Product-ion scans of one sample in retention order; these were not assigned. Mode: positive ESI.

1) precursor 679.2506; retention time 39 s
strong (>30%): 365.1346 337.1078 366.1423
medium (5-30%): 338.1075 367.1390 280.3492
weak (<5%): 217.0184 429.0723 351.0596 181.0804 465.4183 255.0553 301.0845 467.0015 277.0797 570.1611 228.1640 336.1541 476.9973 550.0435 590.0690 384.8415 527.9680 270.0842 339.1198 341.0215 365.0261 455.0325 635.1744 179.0670 237.1105 243.0915 366.0373 370.1273 378.8203 188.0689

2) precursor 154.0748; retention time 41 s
strong (>30%): 154.0755 114.0451
medium (5-30%): 131.0237 120.0451 105.0407 132.0257 145.0660 125.0573 81.0840 81.0688 127.0739 123.0440 134.0601 87.0282 96.0344 130.9801 148.0223 93.0358 111.0483
weak (<5%): 129.9798 151.0304

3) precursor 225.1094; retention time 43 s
strong (>30%): 225.1092
medium (5-30%): 176.0244 161.0621 159.0731 207.0641 161.9463 115.0481 183.0534 147.0020 178.1001 109.0484 120.0811 113.0963 221.0154 149.0322 84.0799 131.0204 195.0172 99.0453 134.1158 209.0424 77.0355 198.0742 208.0686 147.1202 127.0736 134.9026 159.9745 202.0715 220.0205 197.0789 207.1143 99.0966 133.0661 190.9627
weak (<5%): 139.0413

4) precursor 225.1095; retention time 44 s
strong (>30%): 225.1090
medium (5-30%): 153.0621 206.0764 105.0360 203.1006 171.0641 130.9809 221.7565 181.9484 123.0695 195.1039 179.0673 140.0246 167.0453 137.0428 84.9578 126.0248 206.1144 191.1420 165.0502 207.0450 141.9588 158.1040 209.0336
weak (<5%): 163.0701 166.0477 171.0274 172.9530 188.0712 195.0045 203.0187 165.1282 181.0448 209.0616 81.0342 119.0649

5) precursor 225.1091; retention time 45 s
strong (>30%): 225.1088
medium (5-30%): 219.0559 181.0782 206.0758 105.0324 160.1127 154.0712 189.0523 214.7620 167.0780 194.1035 131.0505 207.0633
weak (<5%): 161.0582 106.0359 179.0753 185.0121 185.0843 207.0983 207.2110 208.0697 206.2083 158.0794 200.9869 112.9952 166.0588 205.0703 209.0732 154.9355 160.0550 167.0537 215.0237 223.1400 163.1245 132.0738 133.0698

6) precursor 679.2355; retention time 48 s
strong (>30%): 365.1358 337.1055
medium (5-30%): 366.1409 338.1071 367.1437 339.1169
weak (<5%): 475.1100 371.1342 337.0207 366.0532 369.1086 482.5858 407.1201 406.9890 413.1002 517.0700 560.6070 494.9042 349.9032 566.5937 427.9178 573.8839 164.0811 233.0667 113.0592 285.9545 583.1225 583.8932 344.9906 614.0437 419.0426 547.1184 353.3167 356.0473 314.0216 493.0163

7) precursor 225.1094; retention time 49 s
strong (>30%): 225.1097
medium (5-30%): 216.0515 200.9688 148.1172 213.0620 112.0259 159.9632 209.1041 214.0108 88.9919 191.1346 208.0660 143.0865 215.0561 203.0212 207.0573
weak (<5%): 113.9638 147.0440 127.0381 178.0320 184.0621 203.0478 143.9630 209.0807 182.9792 197.0119 155.9747 208.1010 119.0824 131.9731 153.0233

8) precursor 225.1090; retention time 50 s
strong (>30%): 225.1088
medium (5-30%): 124.0894 207.1076 105.0329 207.1438 128.1088 190.9586 223.0742 74.9712 84.0774 117.9733 194.0528 88.0712 178.1062 191.1355
weak (<5%): 150.0938 219.0121 113.0378 113.9655 163.0741 167.0208

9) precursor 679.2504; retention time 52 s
strong (>30%): 365.1380 337.1059
medium (5-30%): 366.1414 338.1050
weak (<5%): 367.1434 365.0687 354.0222 497.7368 339.1128 430.0788 250.9911 423.5204 344.0712 505.0875 349.0545 360.4100 530.6152 175.0206 149.0650 665.4544 256.9153 124.9349 340.0959 407.0071 677.2790 427.1118 480.0333 508.4371 530.0407 630.8409 365.7130 471.0408 542.9302 585.1833 167.9996 229.9809

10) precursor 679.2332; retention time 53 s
strong (>30%): 365.1358 337.1046
medium (5-30%): 366.1354 338.1061 336.9886 357.0672
weak (<5%): 383.0921 365.0749 339.1133 449.0789 366.0891 622.0674 447.1037 164.0792 323.1209 457.1191 267.0648 183.0865 413.0211 441.2785 581.0731 339.1372 537.1511 309.9768 367.1335 516.9811 566.1911 331.1356 340.1181 481.1731 662.8192 274.9782 620.0076 181.0467 316.9508 342.0977

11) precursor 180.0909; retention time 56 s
strong (>30%): 171.0858 180.0908
medium (5-30%): 162.0830 143.1083 125.0953 151.0676 144.0636 118.0495 124.0571
weak (<5%): 157.9726 161.0557 147.0535 145.0313 153.0516 83.0476 126.0961 157.0506 173.0566 107.0830 155.0373 159.0667 171.0494 81.9441 83.0865 127.0453 134.0511 160.0295

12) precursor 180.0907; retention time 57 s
strong (>30%): 180.0899 171.0852
medium (5-30%): 162.0809 125.0971 143.1085 144.0624 149.0980
weak (<5%): 177.0794 118.0453 157.9753 170.0744 84.0838 133.0120 172.0936 123.0142 144.1084 161.1084 172.0446 157.0599 127.0445 97.0629 160.9864 126.0920 80.0647 97.0997 145.0174 151.0286 151.0502 124.0377 137.9131

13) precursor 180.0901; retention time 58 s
strong (>30%): 180.0888 171.0857
medium (5-30%): 162.0806 144.0587 143.1078 127.0521 157.0537 125.0962
weak (<5%): 124.0411 158.0407 145.1103 151.0524 168.0890 144.1103 160.0720 109.0393 125.0070 141.0525 167.0157 168.0730 133.0259 173.0472 85.0649 143.0561 149.9777 171.2183 175.1032 165.0923 129.0383 175.0273 162.0217 155.0266 107.0808 110.0850 129.9827

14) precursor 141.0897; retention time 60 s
strong (>30%): 118.0458 127.0522 141.0905 97.0638
medium (5-30%): 139.0599 123.0831 125.0922 135.0397 107.0832 118.9651 109.0428 117.0994 129.9542 131.9725 97.1054 98.9676 100.0346 85.0648 108.8847 81.0601 84.9711 97.9659 118.9433 126.9977 126.9677
weak (<5%): 97.0425 105.0698 116.9747 99.0786 117.0391 120.0408

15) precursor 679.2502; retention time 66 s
strong (>30%): 365.1362 337.1046
medium (5-30%): 366.1421 338.1021
weak (<5%): 367.1495 287.2583 254.0697 394.0667 500.1024 533.0682 337.2072 438.1373 247.0306 336.8746 473.5654 532.9709 625.0042 485.6632 197.0102 256.0345 646.6904 277.0806 331.9966 451.3222 462.9918 524.6719 606.9953 217.0347 379.1189 448.1006 661.1937 226.9612 376.0672 398.1338 407.1638 417.0938

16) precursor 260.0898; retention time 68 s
strong (>30%): 260.0911 160.9960 111.0445 142.0483 213.0470 249.0481 250.0616 158.9873 243.0573
medium (5-30%): 101.0697 126.1308 228.0045 257.0373 236.0425 240.8991 112.0808 215.0616 84.0445 144.9965 167.0912 240.9532 221.0841 242.0852 132.1016 224.0538

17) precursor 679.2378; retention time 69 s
strong (>30%): 365.1346 337.1050
medium (5-30%): 366.1368 338.1093
weak (<5%): 367.1420 336.0619 365.0809 487.9796 209.0865 454.0807 365.2074 337.0329 451.0930 496.5642 197.0068 524.0975 438.0241 250.9893 376.0833 458.5052 477.0977 642.2413 203.0577 340.2260 441.1460 498.0388 579.1540 167.0337 207.0211 226.9994 240.0329 419.1040 558.1729 661.0930 246.9953 253.0512

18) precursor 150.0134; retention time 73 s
strong (>30%): 105.0333
medium (5-30%): 106.0370 138.0249 126.0530 132.0012 93.0753 99.0036 102.9688 147.0469 129.0408 144.0406 93.0223 127.9671 146.0279 129.0138 83.0553 137.0571 79.0518 118.9813
weak (<5%): 133.0604 123.0798

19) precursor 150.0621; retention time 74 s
strong (>30%): 150.0634 105.0351 95.0513
medium (5-30%): 141.0278 109.0653 128.0200 123.0457 96.0546 104.9938 106.0340 105.0693 133.0567 126.9684 117.0391

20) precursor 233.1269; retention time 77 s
strong (>30%): 233.1302 188.0698 102.0555 218.0732
medium (5-30%): 105.0340 215.1427 209.0577 179.0780 118.0629 183.0372 115.0560 202.1021 209.1331 90.0499 189.0784 158.0591 103.0601 176.0752 195.8103 203.0617 144.0879 196.0838 195.0084 205.0476 107.0868 143.0731 190.0757 151.0794 163.0936 172.0666 218.0514 95.0473 192.9515 197.0164 228.9621 197.8671

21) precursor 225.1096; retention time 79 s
strong (>30%): 225.1104 179.0699 207.0631 161.0608
medium (5-30%): 123.0426 208.0654 123.1027 127.1138 221.0131 95.0479 188.0700 125.0964 172.9563 180.0702 111.0730 180.0496 105.0336 137.0237 138.0522 154.9377 91.0527 151.0806 207.1396 221.0572
weak (<5%): 162.0611 197.0531 97.1076 180.0297 152.0773 175.1209 209.0758 163.0732 191.0715 195.9695 115.9718 215.9434

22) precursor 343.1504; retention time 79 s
strong (>30%): 163.0754 105.0343
medium (5-30%): 164.0807 183.0971
weak (<5%): 237.0562 229.1545 200.1415 193.1310 215.0191 106.0337 267.0455 239.0943 284.0272 343.1487 100.0504 218.0865 242.0885 285.0215 338.9311 165.0487 181.0446 207.1186 325.1770 85.0291 109.0685 84.0807 111.0420 199.0627 207.0624 341.1754 116.0633 194.0432 268.0870 315.0768 323.1587 225.0173

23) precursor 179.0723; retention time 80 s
strong (>30%): 179.0709
medium (5-30%): 161.0615 151.0786 152.0091 90.9465 156.0594 167.0426 135.0836 160.0763 132.0038 148.0881 123.0436 136.9329

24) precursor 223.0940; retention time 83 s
strong (>30%): 223.0964 207.0665
medium (5-30%): 123.0433 179.0723 161.0636 154.9434 195.9627 186.0399 115.0528 137.0332 149.0126 163.0023 91.0253 150.9890 207.0174 195.0220 197.0122 147.0974 149.0660

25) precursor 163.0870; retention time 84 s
strong (>30%): 105.0324
medium (5-30%): 139.0493 130.0452 126.0463 131.0353 77.0363 149.9811 146.9304 126.9692 148.0379 100.9683 140.0457 117.9613

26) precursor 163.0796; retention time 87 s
strong (>30%): 105.0329
medium (5-30%): 135.0853 107.0826 132.0091 107.0420 122.0606

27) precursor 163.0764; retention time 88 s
strong (>30%): 163.0743 105.0321
medium (5-30%): 139.0502 140.0441 139.0305 81.0706 149.0416 110.0652 108.0368 85.0662 121.0685 106.0432

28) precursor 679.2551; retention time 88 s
strong (>30%): 365.1350 337.1041 366.1366
medium (5-30%): 338.1123
weak (<5%): 458.9801 547.8932 365.0591 193.0452 336.9943 367.1383 393.9402 351.3727 338.1472 516.1339 294.0595 239.0892 409.9722 566.0277 116.8598 184.0967 368.6632 501.9691 600.8823 617.0806 278.0313 322.0089 369.1790 451.1700 483.0555 586.0772 149.0452 292.1198 325.0092 455.9335 460.5352 480.8918

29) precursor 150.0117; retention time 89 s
strong (>30%): 105.0328
medium (5-30%): 150.0124 122.0175 123.0720 141.0191 108.9613 120.0456 115.9768
weak (<5%): 133.0759 98.9761 119.0476

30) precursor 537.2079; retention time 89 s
strong (>30%): 337.1037
medium (5-30%): 338.1037 225.1077
weak (<5%): 339.1070 219.1779 223.0940 365.1362 207.0629 337.0393 211.1409 285.0576 285.1038 383.0746 320.9059 408.4740 535.2231 230.9081 267.0493 318.8237 361.1734 281.0295 403.1922 199.8790 451.0201 197.0153 264.0747 372.4142 108.0494 215.0202 511.2249 534.2156 192.0821 308.1151 423.9304 489.8629 490.9107

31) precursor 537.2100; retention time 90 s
strong (>30%): 337.1055 338.1059
medium (5-30%): 225.1088 339.1049 223.0925
weak (<5%): 511.0065 343.9887 426.0223 159.9920 365.1091 385.1228 419.8186 151.0724 234.0090 365.0222 255.0583 159.0784 190.9258 534.8605 316.1133 154.9474 436.0919 449.0246 504.0360 163.1088 258.9601 424.4921 457.0764 467.9328 149.0575 293.0305 460.1678 105.0331 196.0984 207.1341 447.0991

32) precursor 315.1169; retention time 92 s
strong (>30%): 149.0593
medium (5-30%): 105.0333 150.0630
weak (<5%): 202.1163 265.1972

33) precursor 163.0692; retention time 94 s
strong (>30%): 105.0342
medium (5-30%): 130.0463 139.0355 106.0265 117.0563 139.0495 140.0409 113.0354 138.9847 117.0415 81.0730 151.0172 116.0546 140.0741 146.0588 144.0448

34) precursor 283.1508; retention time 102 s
strong (>30%): 283.1530
medium (5-30%): 241.0632 177.0496 240.0106 227.0534 189.1617 267.0852 206.0740 240.8902 123.1101 167.0358 211.0819 260.1278 162.0362 150.0536 265.1411 123.0892 178.9997 251.1257 157.1219 202.0401 203.0697 265.1049 150.9792 139.1151 224.0943 233.0320 247.0988
weak (<5%): 179.1558 267.0521 232.0625 165.0169 215.0180

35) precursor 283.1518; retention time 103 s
strong (>30%): 283.1510
medium (5-30%): 265.1368 192.1743 252.0909 83.0248 251.0847 281.1786 193.0473 105.0432 203.1078 261.0661 243.0183 119.0482 111.0799 169.0551 178.9569 215.0289 237.1742 281.1357 182.0703 197.2014 241.1541 99.9839 163.0802 180.9533 257.0746 187.0716 89.0587 190.1292 218.0555 218.9716 148.0693

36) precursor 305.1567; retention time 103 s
strong (>30%): 305.1585
medium (5-30%): 137.0583 293.0573 153.0716 89.0270 193.0721 185.0399 126.0529 188.0692 193.0392 223.0377 268.0928 177.1172 113.0623 114.0443 260.8788 197.0609 144.0959 139.0655 142.1204 142.9525 173.0081 235.0785 146.0600 195.1573 197.0177 244.0970 227.1474 287.0052 144.9955 150.9822 196.0872 241.0022 242.1250 235.0519 241.0586

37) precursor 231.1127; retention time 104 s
strong (>30%): 231.1142 158.0953 214.0890
medium (5-30%): 188.0699 105.0355 159.1005 168.0769 167.0724 213.1085 169.0815 130.0673 215.0872 214.0516 135.0767 118.0634 179.1076 154.0365 196.0777 130.0820 126.0108 153.0868
weak (<5%): 144.0796 188.2391 116.0714 158.0700 117.0584 214.1380 154.0656 158.1209 156.0943 209.0684 156.0807 185.0489 129.0510 158.9895 215.1290

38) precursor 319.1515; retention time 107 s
strong (>30%): 319.1502 277.1297
medium (5-30%): 303.1324 171.1101 151.0616 150.0635 169.0457 254.1398 165.0682 277.0729 277.0260 317.2126 105.0312 272.1310 120.0801 228.0695 138.0262 101.0585 98.0923 284.3387 131.0000 302.1111 313.0245 110.0934 172.9512 233.0243 302.1501 217.0411 220.9914 114.0593 162.0802 222.0607 227.1685 317.1641 140.0331 158.0418

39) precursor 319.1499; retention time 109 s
strong (>30%): 319.1473 277.1305
medium (5-30%): 317.1942 149.0583 161.0638 303.1353 158.0486 151.0658 204.0460 231.0734 179.1260 185.0504 186.0318 259.1179 278.1248 292.1335 300.2007 228.9991 123.0565 296.1155 283.9790 173.1079 174.0609 201.1340 252.0319 261.0268 85.0648 146.0817 201.1174 272.0941 292.1098 84.0414 173.1225 205.1610 132.0361 172.0612

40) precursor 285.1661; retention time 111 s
strong (>30%): 285.1654
medium (5-30%): 267.1546 174.1330 137.0576 155.0662 105.0328 152.1008 208.0758 268.1634 283.1769 179.0892 221.1091 133.0828 166.0468 173.0537 177.0553 195.1348 205.1424 124.9727 143.1150 151.1124 283.1504 116.0658 165.1048 186.0720 193.0626 204.0736 222.1713 235.0614 239.0906 151.0013 84.0454 125.0374 186.0408 188.0744 107.0460

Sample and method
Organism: Homo sapiens
MS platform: maXis
Material: feces
Dataset: Danone fermentation study
Tags: fecal, fermentation, fermented foods
